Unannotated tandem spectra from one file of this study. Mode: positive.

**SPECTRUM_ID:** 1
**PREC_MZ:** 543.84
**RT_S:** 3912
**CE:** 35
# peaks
227.10 263
331.30 158
355.45 207
386.57 220
395.31 300
406.49 594
411.85 347
420.31 998
420.97 333
475.58 735
484.42 999
485.12 235
499.55 669
532.01 372
END

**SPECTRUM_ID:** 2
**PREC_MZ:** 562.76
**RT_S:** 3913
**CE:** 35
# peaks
335.22 443
336.24 376
449.13 531
475.40 339
499.63 635
504.07 339
518.72 288
545.62 328
546.59 333
547.57 351
550.32 979
551.20 719
552.18 999
552.83 512
END

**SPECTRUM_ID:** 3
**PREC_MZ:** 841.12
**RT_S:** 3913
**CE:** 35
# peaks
516.52 142
753.33 87
759.41 195
767.51 133
768.35 428
776.88 238
777.70 92
794.93 122
795.86 110
822.45 157
823.11 866
823.71 999
825.98 878
826.64 191
END

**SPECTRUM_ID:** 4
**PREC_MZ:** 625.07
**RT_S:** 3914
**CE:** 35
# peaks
550.64 150
561.40 181
580.40 235
581.64 236
606.42 535
607.26 999
608.41 289
609.58 264
610.42 154
611.52 231
612.50 479
613.17 404
614.25 148
615.65 760
END

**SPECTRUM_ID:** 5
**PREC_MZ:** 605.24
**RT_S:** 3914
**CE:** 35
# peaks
536.54 335
546.63 295
561.14 295
586.61 403
587.52 757
588.54 418
589.19 303
590.05 655
592.89 999
593.49 537
594.53 533
595.59 836
596.37 680
599.03 300
END

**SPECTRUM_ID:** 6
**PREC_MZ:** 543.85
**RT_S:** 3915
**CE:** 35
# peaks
227.09 162
331.25 129
355.36 160
386.54 154
395.45 254
406.44 405
411.94 338
420.51 999
475.55 538
476.46 80
484.30 647
485.03 208
499.60 450
532.00 281
END

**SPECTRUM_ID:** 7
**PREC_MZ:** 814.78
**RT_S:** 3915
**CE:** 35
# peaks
475.51 575
481.47 298
499.46 513
578.49 592
596.47 999
613.50 930
614.58 236
661.56 653
741.78 666
750.73 245
772.58 444
796.91 535
797.69 373
805.87 935
END

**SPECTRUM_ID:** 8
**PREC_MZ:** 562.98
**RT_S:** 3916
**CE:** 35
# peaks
327.70 321
335.46 463
336.17 285
448.66 557
449.38 262
475.45 418
499.24 499
500.05 555
504.20 480
545.30 325
550.34 452
551.07 999
552.37 911
553.37 283
END

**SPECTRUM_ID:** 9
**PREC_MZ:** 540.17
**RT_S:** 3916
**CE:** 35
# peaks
355.23 274
482.90 281
496.06 300
519.95 300
521.12 425
522.20 999
523.03 263
523.91 362
525.12 371
525.96 501
528.61 253
529.51 563
530.84 784
531.72 929
END

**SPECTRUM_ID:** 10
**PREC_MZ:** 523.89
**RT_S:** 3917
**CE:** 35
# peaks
438.29 95
452.53 105
480.40 116
482.63 93
503.53 92
505.26 713
506.22 999
507.30 301
508.30 93
509.21 147
511.88 322
513.76 179
514.52 378
515.43 197
END

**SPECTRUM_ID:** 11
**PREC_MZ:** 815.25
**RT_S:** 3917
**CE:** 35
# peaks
475.48 370
481.52 244
499.42 492
578.61 372
596.56 887
597.45 217
613.55 733
661.53 462
741.42 373
742.26 392
771.52 217
772.57 424
797.31 489
805.89 999
END

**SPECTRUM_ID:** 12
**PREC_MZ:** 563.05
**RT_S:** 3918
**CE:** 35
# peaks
326.54 291
335.47 453
336.40 320
411.28 263
448.94 858
475.46 379
499.58 999
504.22 429
545.55 431
547.11 466
550.48 663
551.26 635
552.23 725
552.92 444
END

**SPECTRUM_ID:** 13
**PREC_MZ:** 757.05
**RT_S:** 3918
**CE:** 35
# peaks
288.24 999
469.14 148
671.42 218
673.22 151
690.70 138
692.39 143
693.50 154
738.51 593
739.40 223
740.69 233
741.77 162
742.83 221
744.50 681
747.72 269
END

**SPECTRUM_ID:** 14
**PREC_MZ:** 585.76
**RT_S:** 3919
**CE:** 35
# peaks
512.01 139
522.10 154
541.78 172
543.47 300
567.35 435
568.37 323
569.65 422
570.56 233
571.77 159
573.64 455
574.46 183
575.44 606
576.34 999
577.40 231
END

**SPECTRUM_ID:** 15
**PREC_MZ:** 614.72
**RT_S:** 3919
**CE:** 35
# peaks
508.09 276
540.74 203
542.48 238
569.92 202
572.04 576
573.86 193
595.73 285
596.46 462
597.45 670
598.45 990
599.67 349
602.41 695
604.32 688
605.25 999
END

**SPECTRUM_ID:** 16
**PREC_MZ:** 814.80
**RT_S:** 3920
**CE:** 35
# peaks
475.42 411
499.49 522
578.55 436
596.48 999
613.56 737
661.44 618
676.15 332
732.71 255
741.81 650
771.52 220
772.58 432
796.90 389
797.74 344
805.88 731
END

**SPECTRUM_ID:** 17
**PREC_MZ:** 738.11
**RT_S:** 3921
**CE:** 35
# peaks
403.39 624
482.38 150
516.44 341
546.28 213
547.07 190
561.03 621
589.39 211
602.48 153
611.02 192
646.60 398
663.62 694
667.75 212
722.88 160
726.44 999
END

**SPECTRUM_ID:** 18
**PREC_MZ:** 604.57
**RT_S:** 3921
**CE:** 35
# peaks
511.67 480
560.52 306
561.55 148
562.48 155
586.25 615
587.67 262
588.52 257
589.25 349
590.05 286
592.12 999
592.83 347
594.39 494
595.16 722
595.93 247
END

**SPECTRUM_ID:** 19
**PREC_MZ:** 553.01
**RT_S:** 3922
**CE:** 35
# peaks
438.18 231
489.47 221
508.37 244
526.08 220
532.76 417
534.32 384
535.26 999
536.32 234
537.21 445
538.50 273
540.64 251
543.39 962
544.61 610
552.71 488
END

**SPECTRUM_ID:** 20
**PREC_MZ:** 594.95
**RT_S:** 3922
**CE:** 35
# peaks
522.46 200
535.22 192
552.25 365
576.09 632
576.70 445
577.55 350
578.49 301
579.29 232
580.11 312
582.36 317
583.26 494
584.25 203
585.40 999
586.31 259
END

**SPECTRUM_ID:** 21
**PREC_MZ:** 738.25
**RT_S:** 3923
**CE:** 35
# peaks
403.30 973
496.48 255
516.43 576
537.74 194
546.78 501
561.01 939
589.62 517
611.12 357
646.69 476
663.63 999
664.57 323
667.70 398
725.99 335
726.75 990
END

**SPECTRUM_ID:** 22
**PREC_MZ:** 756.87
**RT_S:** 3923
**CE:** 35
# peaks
288.28 147
587.94 143
663.49 85
664.47 111
671.03 76
673.50 168
674.64 72
712.74 74
736.24 82
738.38 298
739.32 175
741.63 304
744.47 999
747.28 81
END

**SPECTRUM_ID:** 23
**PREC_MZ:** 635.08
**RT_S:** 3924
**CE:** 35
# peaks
576.59 321
590.10 338
590.99 501
592.13 313
616.38 999
617.37 704
618.57 636
619.43 308
621.88 545
622.86 563
623.65 460
624.50 550
625.88 851
626.60 300
END

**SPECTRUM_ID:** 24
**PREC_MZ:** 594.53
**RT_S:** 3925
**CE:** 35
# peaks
471.53 227
520.45 323
550.84 242
576.26 999
577.37 256
578.43 423
579.04 234
580.74 255
581.95 447
582.58 519
583.94 332
584.86 869
585.83 414
594.81 226
END

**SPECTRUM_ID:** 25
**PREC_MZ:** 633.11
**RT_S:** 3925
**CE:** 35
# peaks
338.23 145
439.39 412
510.36 305
540.57 163
541.59 176
590.14 172
591.12 179
614.34 238
615.46 410
616.59 405
617.72 180
620.69 534
621.64 136
623.68 999
END

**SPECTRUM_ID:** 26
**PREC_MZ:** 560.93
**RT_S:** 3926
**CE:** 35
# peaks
333.90 162
497.85 146
516.31 154
517.46 208
518.21 145
540.82 157
541.59 162
544.91 231
545.53 644
546.55 489
548.93 354
549.56 793
550.64 461
551.32 999
END

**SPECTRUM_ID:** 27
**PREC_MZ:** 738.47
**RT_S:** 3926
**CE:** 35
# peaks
403.39 803
496.51 209
516.42 343
517.69 164
546.72 311
561.10 592
589.34 174
590.08 190
611.23 267
646.61 401
663.55 599
664.48 243
667.71 206
726.60 999
END

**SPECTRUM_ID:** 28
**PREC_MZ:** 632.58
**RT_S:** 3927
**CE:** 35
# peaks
439.31 276
510.42 290
574.63 178
589.01 171
590.00 246
612.53 148
614.31 407
615.24 293
616.49 490
617.57 359
620.33 999
622.12 280
622.93 176
623.58 599
END

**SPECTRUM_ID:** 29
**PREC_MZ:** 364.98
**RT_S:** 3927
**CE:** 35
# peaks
301.13 339
306.91 278
319.97 409
320.96 838
321.78 483
322.87 340
336.44 421
338.72 434
346.49 999
347.22 937
348.26 525
354.53 337
355.67 484
361.54 370
END

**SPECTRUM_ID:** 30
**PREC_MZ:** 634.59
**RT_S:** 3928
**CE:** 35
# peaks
573.47 185
591.53 201
592.49 290
615.17 230
616.34 914
617.45 252
618.41 569
619.56 420
620.82 347
622.19 999
623.19 220
624.15 334
625.23 655
626.13 464
END

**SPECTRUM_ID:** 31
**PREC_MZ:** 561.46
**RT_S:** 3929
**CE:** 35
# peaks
333.75 102
499.54 81
502.54 77
516.56 128
517.36 80
518.24 88
519.28 99
520.16 107
540.54 210
541.61 201
545.45 453
546.54 384
549.43 999
551.26 961
END

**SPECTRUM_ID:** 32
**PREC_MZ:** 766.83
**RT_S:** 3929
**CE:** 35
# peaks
638.34 244
639.56 187
679.41 207
681.89 400
695.22 183
696.16 357
697.32 247
701.99 284
723.71 177
748.28 789
749.30 999
751.57 431
754.95 737
757.26 214
END

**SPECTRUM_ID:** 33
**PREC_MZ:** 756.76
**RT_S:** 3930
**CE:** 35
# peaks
288.27 74
588.11 134
629.04 51
663.62 61
664.55 96
665.59 50
673.31 79
694.42 52
712.69 62
736.20 128
737.29 94
738.41 230
741.61 278
744.31 999
END

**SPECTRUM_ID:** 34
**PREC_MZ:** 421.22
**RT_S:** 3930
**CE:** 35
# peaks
330.75 523
331.88 531
348.42 253
349.84 238
376.56 325
377.45 286
392.65 251
402.62 562
403.50 485
404.34 549
406.57 264
410.75 244
412.00 999
421.02 537
END

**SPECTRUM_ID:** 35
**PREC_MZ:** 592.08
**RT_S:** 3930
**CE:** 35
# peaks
483.53 245
519.76 187
523.89 228
529.99 194
547.31 342
548.27 321
573.11 576
574.33 999
575.54 852
576.58 680
579.76 962
580.80 618
581.62 961
582.71 901
END

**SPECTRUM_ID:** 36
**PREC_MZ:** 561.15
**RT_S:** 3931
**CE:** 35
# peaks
475.47 90
494.95 91
516.52 148
517.77 144
519.03 149
519.93 108
540.57 129
541.44 172
543.42 120
544.59 105
545.43 433
546.44 260
549.36 999
551.06 868
END

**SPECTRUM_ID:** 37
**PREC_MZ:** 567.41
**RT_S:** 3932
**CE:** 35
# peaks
387.54 211
390.38 210
403.28 424
492.03 999
496.16 217
497.59 513
500.72 330
523.04 751
550.81 256
551.75 211
554.05 452
555.08 221
557.24 290
558.26 514
END

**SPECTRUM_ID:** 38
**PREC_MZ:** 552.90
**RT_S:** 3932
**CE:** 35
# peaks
422.17 265
508.25 670
509.92 195
534.45 769
535.39 999
536.69 480
538.47 298
540.97 704
542.20 269
543.35 470
544.07 695
546.12 221
548.51 218
553.11 237
END

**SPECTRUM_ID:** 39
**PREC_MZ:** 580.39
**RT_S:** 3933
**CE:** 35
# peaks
508.39 82
516.61 136
535.71 69
536.71 162
537.46 199
538.37 76
562.45 245
563.71 683
564.76 229
566.43 112
567.99 999
569.10 308
569.83 830
570.87 145
END

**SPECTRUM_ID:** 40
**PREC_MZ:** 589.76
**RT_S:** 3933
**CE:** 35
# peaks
545.36 276
546.55 268
569.41 264
571.28 422
572.38 379
573.26 327
574.17 332
575.27 254
577.09 272
577.91 333
579.19 244
580.10 999
581.12 251
589.49 176
END

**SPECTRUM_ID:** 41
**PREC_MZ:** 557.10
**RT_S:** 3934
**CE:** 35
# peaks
369.31 36
440.89 133
475.50 68
499.40 106
500.12 53
513.83 102
538.58 48
539.20 41
540.46 102
541.18 87
544.24 97
544.99 999
546.40 124
547.29 93
END

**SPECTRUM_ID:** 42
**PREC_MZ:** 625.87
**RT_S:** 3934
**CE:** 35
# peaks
554.99 163
561.96 154
563.01 136
564.81 149
581.70 149
607.79 518
608.65 249
609.58 356
610.49 231
611.54 211
612.82 137
614.00 999
615.19 396
616.39 395
END

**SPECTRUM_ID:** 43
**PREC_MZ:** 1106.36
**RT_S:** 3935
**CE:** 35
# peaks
664.55 350
779.57 465
878.57 568
879.48 215
920.64 180
956.56 371
957.23 248
991.55 507
992.63 214
1024.97 149
1033.24 253
1088.95 661
1091.72 999
1092.60 352
END

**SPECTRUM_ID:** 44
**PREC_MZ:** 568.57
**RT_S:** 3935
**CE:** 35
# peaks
493.33 586
502.43 315
504.13 285
505.34 310
524.01 793
525.15 569
550.42 598
551.39 514
553.31 590
554.79 598
555.93 362
556.83 674
558.62 817
559.40 999
END

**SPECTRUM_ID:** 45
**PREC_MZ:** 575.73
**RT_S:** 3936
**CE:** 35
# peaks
345.26 466
460.28 808
491.96 275
532.37 352
533.30 371
555.51 289
557.43 955
558.28 515
559.32 999
562.67 454
563.66 416
564.70 389
565.83 623
566.84 792
END

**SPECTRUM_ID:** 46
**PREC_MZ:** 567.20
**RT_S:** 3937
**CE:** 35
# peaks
332.33 159
387.41 209
390.24 178
403.33 470
439.97 169
486.18 152
492.23 999
496.16 167
498.02 708
500.78 546
523.32 896
554.05 442
555.72 173
558.22 370
END

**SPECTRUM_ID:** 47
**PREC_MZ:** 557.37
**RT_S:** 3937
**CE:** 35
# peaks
227.04 225
355.21 344
395.43 221
432.25 246
441.03 999
475.26 477
495.65 199
496.46 359
499.66 791
540.62 483
541.63 194
545.14 875
545.92 642
547.90 204
END

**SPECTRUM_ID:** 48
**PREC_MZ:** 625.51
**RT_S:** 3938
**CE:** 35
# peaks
552.39 290
555.77 189
567.12 217
581.56 480
605.38 185
606.70 637
607.60 425
608.34 233
609.38 416
610.28 775
611.31 185
612.84 299
615.68 274
616.61 999
END

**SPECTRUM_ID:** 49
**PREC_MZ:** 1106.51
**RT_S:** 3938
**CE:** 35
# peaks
664.55 387
779.45 502
878.55 738
879.75 253
956.60 382
957.22 380
988.94 150
991.66 549
992.66 214
1024.46 168
1088.62 316
1089.40 390
1091.72 999
1092.70 461
END

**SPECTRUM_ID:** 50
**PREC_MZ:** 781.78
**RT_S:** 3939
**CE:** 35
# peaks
708.41 238
715.67 234
720.02 310
721.09 268
722.67 317
737.76 239
762.93 360
763.93 257
764.76 474
765.85 538
768.23 999
768.99 928
769.96 434
770.71 356
END

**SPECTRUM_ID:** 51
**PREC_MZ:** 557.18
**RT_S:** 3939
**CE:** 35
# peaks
226.99 238
355.28 217
388.49 195
432.19 194
440.94 999
475.42 598
496.19 443
499.62 754
540.31 328
541.28 225
542.22 188
544.69 602
545.52 881
547.78 323
END

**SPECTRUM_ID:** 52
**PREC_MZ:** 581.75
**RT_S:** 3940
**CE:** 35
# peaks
510.27 245
511.32 200
522.15 359
523.02 230
539.34 252
563.20 722
564.30 999
565.35 617
566.28 208
569.43 523
571.01 322
572.23 701
572.90 597
576.03 226
END

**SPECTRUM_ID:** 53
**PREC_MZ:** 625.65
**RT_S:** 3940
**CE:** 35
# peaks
553.90 174
580.75 160
581.77 310
607.28 848
608.24 328
609.30 223
610.26 426
611.67 376
612.33 145
613.41 999
614.18 328
615.30 379
616.27 417
617.06 319
END

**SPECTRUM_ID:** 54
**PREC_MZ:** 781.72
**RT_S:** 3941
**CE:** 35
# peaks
703.81 135
718.59 414
720.75 130
721.54 142
761.54 152
763.55 196
764.49 147
765.61 212
766.45 174
767.37 186
768.36 999
769.22 327
770.29 563
773.07 132
END

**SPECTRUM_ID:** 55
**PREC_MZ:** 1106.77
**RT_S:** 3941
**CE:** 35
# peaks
551.41 138
664.54 395
779.49 460
878.53 759
879.60 201
956.94 648
988.90 144
991.65 531
992.69 176
1024.48 145
1034.59 169
1089.03 532
1091.58 999
1092.70 378
END

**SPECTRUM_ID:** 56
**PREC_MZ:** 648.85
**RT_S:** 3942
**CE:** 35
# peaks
515.94 127
576.66 119
590.02 189
605.69 203
628.45 205
630.64 466
631.33 279
632.58 366
633.49 219
634.49 161
635.26 215
636.68 424
639.36 999
640.25 291
END

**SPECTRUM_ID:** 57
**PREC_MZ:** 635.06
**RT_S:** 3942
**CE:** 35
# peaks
424.24 240
561.58 264
576.14 356
591.06 380
608.93 208
616.41 970
617.35 944
618.32 248
619.46 363
620.94 500
622.09 393
622.85 999
625.09 388
625.86 441
END

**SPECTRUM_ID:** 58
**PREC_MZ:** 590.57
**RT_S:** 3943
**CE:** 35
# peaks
526.61 245
528.58 243
545.86 253
572.38 551
573.32 345
574.48 707
575.39 346
576.59 284
578.22 358
579.00 538
579.86 227
580.75 842
581.70 999
582.34 281
END

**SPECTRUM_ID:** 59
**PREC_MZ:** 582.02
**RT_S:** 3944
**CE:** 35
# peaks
425.36 286
509.54 359
516.88 315
520.80 410
537.25 424
538.22 481
563.47 776
564.51 999
567.58 301
568.89 288
569.81 397
570.84 407
572.05 570
573.01 664
END

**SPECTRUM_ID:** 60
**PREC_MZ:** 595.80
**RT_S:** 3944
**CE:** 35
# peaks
448.46 190
511.83 237
528.56 260
531.06 319
532.85 296
553.31 363
577.18 999
578.28 649
580.40 293
581.31 386
583.40 772
586.27 451
587.16 645
596.19 297
END
